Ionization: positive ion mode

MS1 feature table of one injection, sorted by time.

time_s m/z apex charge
230 727.148 3.5e1 -
230 114.975 1.0e1 -
230 102.019 1.9e1 -
231 406.142 5.5e1 -
231 614.091 2.1e1 -
232 338.534 3.1e1 -
232 318.018 2.4e1 -
232 112.962 1.2e1 -
232 100.511 9.1e0 -
232 652.028 6.1e0 -
232 115.967 9.1e0 -
233 587.088 4.5e1 -
234 117.946 9.1e0 -
234 143.038 9.1e0 -
235 667.022 2.7e1 -
235 411.179 1.1e1 -
236 627.108 3.2e1 -
237 102.018 1.6e1 -
237 169.979 7.1e0 -
238 186.957 3.1e1 -
238 110.019 1.7e1 -
238 159.965 1.4e1 -
238 154.989 1.0e1 -
238 112.019 1.0e1 -
238 236.932 7.1e0 -
239 158.001 4.5e1 -
239 175.145 3.3e1 -
239 117.938 1.0e1 -
240 337.041 5.9e1 -
241 111.986 2.9e1 -
242 610.202 1.4e1 -
242 115.969 1.1e1 -
242 100.509 8.4e0 -
242 145.935 1.2e1 -
243 114.971 1.1e1 -
244 664.034 5.4e1 -
244 1185.098 3.6e1 -
244 445.083 2.6e1 -
244 1154.162 2.2e1 -
244 549.099 2.0e1 -
244 927.083 1.9e1 -
245 275.045 7.1e0 -
245 957.044 5.2e1 -
245 728.135 2.5e1 -
246 701.037 4.1e1 -
246 733.001 1.5e1 -
246 677.072 1.0e1 -
246 612.109 2.7e1 -
246 112.018 1.1e1 -
247 111.523 6.1e0 -
247 448.071 4.7e1 -
248 130.010 2.3e1 -
248 581.109 1.6e1 -
248 154.986 9.7e0 -
248 145.939 1.1e1 -
249 773.123 3.8e1 -
249 591.054 7.1e0 -
250 130.970 5.6e1 -
250 619.014 4.8e1 -
250 1182.109 3.5e1 -
250 664.019 3.2e1 -
250 611.113 2.9e1 -
250 618.526 1.8e1 -
250 593.083 1.7e1 -
250 592.188 9.1e0 -
251 111.989 1.3e1 -
252 181.047 2.3e1 -
252 112.020 1.0e1 -
252 114.973 1.5e1 -
253 186.954 2.7e1 -
253 177.049 1.0e1 -
253 649.036 9.1e0 -
253 139.995 8.8e0 -
254 139.026 6.1e0 -
255 171.991 1.6e1 -
255 145.934 1.2e1 -
255 111.520 9.1e0 -
255 159.960 7.6e0 -
255 112.016 1.7e1 -
257 528.993 2.9e1 -
258 652.047 1.3e1 -
260 110.026 1.3e1 -
261 128.951 4.1e1 -
261 593.109 2.1e1 -
261 130.008 1.8e1 -
261 139.990 9.0e0 -
261 141.961 4.1e1 -
262 111.987 1.6e1 -
262 156.966 1.0e1 -
262 518.173 7.1e0 -
263 158.001 3.9e1 -
263 811.035 3.5e1 -
263 202.082 2.6e1 -
263 147.049 1.5e1 -
263 856.047 7.1e0 -
264 755.112 2.8e1 -
264 773.123 1.2e1 -
264 624.376 7.4e0 -
265 841.049 3.3e1 -
265 648.111 2.4e1 -
265 1464.139 2.3e1 -
265 785.126 1.8e1 -
265 1302.135 4.2e1 -
265 559.009 1.9e1 -
265 792.967 7.9e0 -
267 579.132 2.4e1 -
267 110.022 1.8e1 -
267 114.977 1.7e1 -
267 143.038 1.0e1 -
267 100.512 8.1e0 -
268 481.188 6.0e1 -
268 186.954 3.5e1 -
268 102.016 1.8e1 -
269 115.968 1.1e1 -
269 111.024 4.4e1 -
270 771.153 3.5e1 -
270 112.019 1.6e1 -
270 772.138 1.4e1 -
270 111.518 6.1e0 -
271 596.124 3.0e1 -
272 112.959 1.7e1 -
273 158.004 3.6e1 -
273 435.094 1.4e1 -
273 434.084 3.9e1 -
273 114.974 1.1e1 -
273 115.961 9.1e0 -
274 169.981 1.1e1 -
274 145.934 9.8e0 -
275 609.134 2.1e1 -
276 128.955 3.9e1 -
276 461.732 1.3e1 -
277 184.975 1.0e1 -
278 100.510 9.1e0 -
279 669.109 3.5e1 -
279 141.959 3.3e1 -
279 143.041 9.1e0 -
279 358.121 5.1e1 -
279 521.173 2.4e1 -
280 538.189 5.7e1 1
280 594.094 2.0e1 -
280 102.016 1.8e1 -
280 114.970 1.3e1 -
280 545.160 7.1e0 -
281 112.962 1.1e1 -
282 158.002 4.3e1 -
282 111.987 1.8e1 -
282 182.963 1.1e1 -
282 100.513 9.1e0 -
283 557.121 2.3e1 -
284 577.121 2.9e1 -
284 112.021 1.5e1 -
284 171.994 1.4e1 -
284 450.078 4.0e1 -
284 656.133 1.3e1 -
286 138.973 6.1e0 -
286 171.994 1.4e1 -
286 117.937 8.1e0 -
286 235.170 7.1e0 -
287 112.017 1.6e1 -
287 102.017 1.4e1 -
288 236.937 9.1e0 -
289 141.960 3.3e1 -
289 112.964 1.3e1 -
289 110.020 1.5e1 -
290 186.957 2.9e1 -
290 207.064 1.5e1 -
290 100.512 1.2e1 -
290 374.978 1.9e1 -
291 147.044 4.5e1 -
291 854.058 4.2e1 -
291 624.232 2.0e1 -
291 428.544 7.1e0 -
292 1595.194 3.0e1 -
292 1564.168 2.3e1 -
292 786.088 1.3e1 -
292 763.110 3.4e1 -
292 797.598 2.6e1 -
292 414.050 1.9e1 -
292 828.066 1.4e1 -
292 398.028 1.2e1 -
292 414.540 1.2e1 -
293 413.039 3.1e1 2
293 770.152 2.4e1 -
293 793.113 4.8e1 -
293 154.981 1.1e1 -
294 509.080 3.0e1 -
294 347.058 5.0e1 -
294 385.103 4.3e1 -
294 114.972 1.2e1 -
296 111.023 4.3e1 -
296 158.003 4.2e1 -
296 186.954 3.6e1 -
297 677.144 2.9e1 -
297 112.019 2.1e1 -
297 577.110 4.1e1 -
297 579.128 2.4e1 -
298 182.186 6.0e1 -
299 115.968 2.4e1 -
299 154.987 1.2e1 -
299 114.976 1.1e1 -
300 128.954 4.9e1 -
301 595.123 3.3e1 -
302 112.960 1.4e1 -
303 655.143 2.1e1 -
303 112.972 1.0e1 -
303 638.139 9.5e0 -
303 114.970 8.1e0 -
304 111.021 4.3e1 -
304 145.934 1.8e1 -
304 594.230 1.2e1 -
304 143.046 1.4e1 -
305 509.097 3.8e1 -
305 117.943 1.0e1 -
306 347.057 3.7e1 -
306 112.020 2.5e1 -
306 110.017 1.0e1 -
307 141.963 4.5e1 -
307 145.927 1.3e1 -
307 110.021 1.2e1 -
308 552.218 2.0e1 -
308 141.961 3.8e1 -
309 114.975 1.3e1 -
309 139.986 1.0e1 -
311 128.953 5.5e1 -
311 158.004 4.2e1 -
312 130.009 1.5e1 -
312 169.974 1.2e1 -
314 128.954 4.4e1 -
314 186.952 3.9e1 -
314 550.206 1.0e1 -
315 102.015 1.6e1 -
316 131.967 6.1e0 -
316 141.960 4.3e1 -
316 112.016 2.0e1 -
317 143.043 8.1e0 -
317 589.039 2.4e1 -
318 546.003 2.1e1 -
318 1009.124 3.2e1 -
318 525.089 2.5e1 -
319 128.954 5.0e1 -
321 801.151 1.1e1 -
321 114.970 1.2e1 -
322 171.993 1.2e1 -
323 115.969 1.3e1 -
323 102.015 1.9e1 -
323 154.985 1.7e1 -
324 127.970 6.1e0 -
325 141.964 3.7e1 -
325 139.029 8.1e0 -
325 115.974 1.0e1 -
326 102.021 2.4e1 -
326 775.137 6.1e0 -
327 492.094 7.1e0 -
327 112.020 2.5e1 -
328 659.159 3.6e1 -
328 283.144 1.5e1 -
329 186.951 3.6e1 -
329 130.010 2.0e1 -
329 175.146 1.8e1 -
329 114.970 1.2e1 -
329 112.960 1.1e1 -
329 139.989 9.1e0 -
330 169.967 7.3e0 -
330 142.963 7.1e0 -
330 171.990 1.6e1 -
331 754.192 4.9e1 -
331 745.139 4.5e1 1
332 110.022 1.6e1 -
332 722.193 1.4e1 -
332 680.167 9.3e0 -
332 736.163 1.1e1 -
333 130.007 2.0e1 -
333 102.022 1.9e1 -
333 835.195 1.9e1 -
333 761.141 1.6e1 -
334 128.952 5.0e1 -
334 110.021 1.7e1 -
334 102.016 1.4e1 -
335 112.964 1.5e1 -
335 158.003 3.7e1 -
336 493.105 2.5e1 -
337 112.021 1.7e1 -
337 143.041 1.1e1 -
337 111.989 2.2e1 -
337 115.966 1.2e1 -
338 659.132 5.0e1 -
338 111.985 2.1e1 -
338 129.959 7.1e0 -
339 719.159 3.5e1 -
339 184.974 7.1e0 -
339 599.260 1.4e1 -
341 186.951 3.1e1 -
341 110.019 1.6e1 -
341 859.116 1.1e1 -
342 494.104 7.1e0 -
342 100.512 1.2e1 -
342 126.960 9.1e0 -
343 141.962 4.0e1 -
344 112.019 2.0e1 -
344 112.964 1.2e1 -
345 771.151 3.5e1 -
345 110.022 2.2e1 -
345 169.971 1.0e1 -
345 213.139 1.7e1 -
346 154.990 1.4e1 -
347 243.996 7.1e0 -
348 115.968 1.5e1 -
349 111.987 2.9e1 -
349 580.096 1.5e1 1
349 111.524 9.8e0 -
349 128.954 4.8e1 -
349 100.514 1.4e1 -
349 761.152 7.1e0 -
354 186.956 4.4e1 -
354 121.033 1.0e1 -
354 237.946 3.0e1 -
354 139.040 2.6e1 -
355 130.012 1.8e1 -
355 149.956 8.1e0 -
355 241.875 9.1e0 -
356 128.955 5.2e1 -
356 169.983 1.1e1 -
358 111.989 2.4e1 -
358 130.010 1.9e1 -
359 159.964 1.2e1 -
359 211.129 1.6e1 -
359 114.976 1.2e1 -
361 236.936 9.1e0 -
361 130.970 6.0e1 -
361 141.962 4.2e1 -
362 158.002 3.6e1 -
362 139.987 9.0e0 -
362 112.019 2.1e1 -
362 145.931 1.4e1 -
363 115.968 1.5e1 -
363 557.132 8.1e0 -
364 775.156 2.2e1 -
364 659.148 3.2e1 -
365 130.013 1.8e1 -
365 114.971 1.4e1 -
366 169.978 1.6e1 -
367 689.154 6.0e1 1
368 689.143 5.5e1 1
368 208.938 6.1e0 -
369 102.016 1.6e1 -
371 143.960 8.8e0 -
371 111.524 7.8e0 -
372 171.990 1.6e1 -
372 115.963 1.5e1 -
372 111.984 2.0e1 -
372 112.960 1.2e1 -
374 557.128 3.3e1 -
374 115.077 1.5e1 -
375 100.510 1.0e1 -
375 113.018 6.1e0 -
376 112.958 1.6e1 -
377 112.965 1.5e1 -
377 143.955 9.1e0 -
378 141.960 4.2e1 -
378 117.933 8.1e0 -
378 430.100 3.6e1 -
378 115.967 1.7e1 -
378 100.513 1.5e1 -
379 112.019 2.4e1 -
379 130.015 1.8e1 -
379 236.928 8.1e0 -
380 159.959 1.5e1 -
380 114.977 1.4e1 -
380 241.879 1.3e1 -
380 1461.959 1.4e1 -
381 143.958 1.3e1 -
381 143.041 1.5e1 -
381 171.989 1.0e1 -
382 139.992 1.5e1 -
382 169.981 1.8e1 -
383 145.932 1.8e1 -
384 779.161 2.1e1 -
384 111.988 1.9e1 -
384 600.281 7.1e0 -
385 802.163 5.3e1 -
385 116.976 9.1e0 -
386 112.017 2.8e1 -
386 130.011 1.7e1 -
386 186.956 4.4e1 -
388 117.938 1.4e1 -
389 158.002 4.1e1 -
389 419.061 2.7e1 -
389 110.021 2.2e1 -
389 102.018 1.6e1 -
390 145.937 1.4e1 -
390 117.964 1.1e1 -
390 111.524 9.7e0 -
390 142.963 6.1e0 -
391 102.021 1.9e1 -
391 114.975 1.2e1 -
391 143.963 8.1e0 -
392 139.987 1.3e1 -
392 1285.875 7.1e0 -
392 130.009 2.2e1 -
393 141.959 3.5e1 -
